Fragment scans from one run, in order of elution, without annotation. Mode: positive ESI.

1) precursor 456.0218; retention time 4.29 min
# m/z	I(rel)
91.8884	0.13
107.0855	0.06
113.8388	0.05
125.0604	0.06
125.9147	0.06
159.1966	0.06
301.1349	0.06
306.7672	0.07
390.0904	0.06
403.3200	0.07
456.0213	1.00

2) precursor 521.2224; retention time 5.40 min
# m/z	I(rel)
81.0698	0.06
91.8876	0.09
91.8902	0.12
95.0857	0.08
104.1071	0.07
123.0419	0.08
173.2137	0.07
177.8321	0.07
184.0736	0.10
210.0640	0.07
384.1750	0.17
428.1625	0.08
480.0851	0.09
492.7152	0.08
521.2227	1.00

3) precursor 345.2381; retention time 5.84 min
# m/z	I(rel)
69.0702	0.07
76.0396	0.24
80.9481	0.14
81.0701	0.07
86.0966	0.09
90.9768	0.18
97.1011	0.07
111.1167	0.07
123.0806	0.07
175.1127	0.08
197.0797	0.08
203.7598	0.08
345.2382	1.00

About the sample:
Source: Homo sapiens
MS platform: Q Exactive
Preparation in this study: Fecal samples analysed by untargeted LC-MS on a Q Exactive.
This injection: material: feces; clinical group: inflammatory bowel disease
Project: IBD Stool Samples Metabolomics
